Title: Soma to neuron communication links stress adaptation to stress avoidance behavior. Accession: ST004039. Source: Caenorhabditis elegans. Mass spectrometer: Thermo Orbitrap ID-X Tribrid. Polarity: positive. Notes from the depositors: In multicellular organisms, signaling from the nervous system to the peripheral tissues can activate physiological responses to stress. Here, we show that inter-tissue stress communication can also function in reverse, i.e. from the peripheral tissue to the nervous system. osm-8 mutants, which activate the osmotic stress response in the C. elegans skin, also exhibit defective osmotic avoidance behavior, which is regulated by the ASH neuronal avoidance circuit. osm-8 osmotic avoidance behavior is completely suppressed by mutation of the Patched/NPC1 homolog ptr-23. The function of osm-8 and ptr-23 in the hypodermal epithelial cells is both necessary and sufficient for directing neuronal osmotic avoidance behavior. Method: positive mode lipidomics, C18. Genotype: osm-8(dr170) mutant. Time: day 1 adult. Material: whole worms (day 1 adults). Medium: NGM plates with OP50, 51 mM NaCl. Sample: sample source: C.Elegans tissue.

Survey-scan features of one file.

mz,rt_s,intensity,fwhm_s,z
366.2121,375,9.0e4,239,-
456.4408,375,8.9e4,9,-
513.2669,375,8.8e4,59,-
364.2329,376,6.6e5,170,-
380.2278,376,4.8e5,301,-
419.3494,376,4.8e5,8,-
404.2278,376,2.5e5,400,-
353.1569,376,2.2e5,14,-
504.3165,376,2.0e5,293,-
960.1118,376,1.8e5,9,2
421.2544,376,1.7e5,23,-
346.1859,376,1.7e5,264,-
319.1945,376,1.6e5,304,-
806.5320,376,1.5e5,11,-
457.2408,376,1.5e5,36,-
426.2696,376,1.5e5,160,-
444.2589,376,1.4e5,194,-
355.1726,376,1.3e5,12,-
271.1148,376,1.3e5,143,-
471.2201,376,1.3e5,14,-
269.1382,376,1.3e5,12,-
477.2799,376,1.3e5,47,-
520.3473,376,1.3e5,102,-
460.3267,376,1.2e5,233,-
473.2357,376,1.2e5,40,-
508.3114,376,1.2e5,248,-
310.2351,376,1.2e5,11,-
491.2955,376,1.2e5,20,-
536.3062,376,1.2e5,181,-
371.1677,376,1.1e5,17,-
524.3063,376,1.1e5,175,-
524.3428,376,1.1e5,52,-
440.4096,376,1.1e5,6,-
564.3377,376,1.0e5,344,-
337.1620,376,1.0e5,111,-
414.2485,376,1.0e5,376,-
450.2332,376,9.9e4,99,-
451.2646,376,9.9e4,11,-
497.2355,376,9.9e4,35,-
498.2907,376,9.8e4,17,-
427.1937,376,9.7e4,17,-
457.2044,376,9.6e4,26,-
438.2331,376,9.6e4,251,-
505.2252,376,9.5e4,11,-
529.2621,376,9.5e4,18,-
435.2699,376,9.5e4,55,-
566.3169,376,9.3e4,201,-
449.2491,376,9.2e4,17,-
540.3377,376,9.0e4,43,-
393.2236,376,9.0e4,12,-
406.2434,378,6.6e5,435,-
442.4253,378,4.9e5,9,1
852.5745,378,3.9e5,9,1
434.2746,378,3.3e5,138,-
462.3060,378,3.1e5,339,1
319.3358,378,2.7e5,9,-
406.2797,378,2.6e5,152,-
422.2747,378,2.6e5,325,-
482.2958,378,1.8e5,91,-
474.3059,378,1.7e5,199,-
410.2746,378,1.6e5,94,-
534.3270,378,1.5e5,304,-
436.2902,378,1.3e5,239,-
488.2852,378,1.2e5,324,-
576.3373,378,1.1e5,77,-
358.2951,378,1.1e5,415,-
592.3689,378,9.7e4,178,-
437.2144,378,9.6e4,20,-
564.3741,378,8.9e4,243,-
350.2172,379,5.4e5,344,-
818.5905,379,3.5e5,18,1
834.5640,379,3.1e5,9,1
788.5221,381,5.1e5,11,1
318.2274,381,2.0e5,263,-
784.5128,381,1.1e5,20,-
353.3524,382,1.3e5,6,-
419.3153,384,3.2e5,44,1
802.5956,384,2.0e5,14,1
516.3164,384,1.1e5,274,-
548.3427,384,1.0e5,141,-
465.3180,386,2.7e5,30,-
441.2972,386,9.4e4,32,-
487.3336,386,9.0e4,6,-
312.3260,387,3.3e5,8,-
760.5481,387,1.7e5,41,1
316.2481,387,1.1e5,234,-
394.2798,387,9.4e4,105,-
486.4515,389,5.6e5,8,1
738.5065,389,2.5e5,14,1
756.5168,389,1.4e5,11,-
842.5901,389,1.3e5,11,-
814.5594,389,1.3e5,15,-
421.2625,389,1.2e5,255,-
798.5040,389,1.2e5,17,-
488.3944,390,4.5e5,41,1
538.3865,390,3.7e5,6,-
774.5277,390,2.1e5,14,-
594.3483,390,9.2e4,64,-
798.5640,392,5.1e5,23,1
385.3310,392,2.1e5,11,-
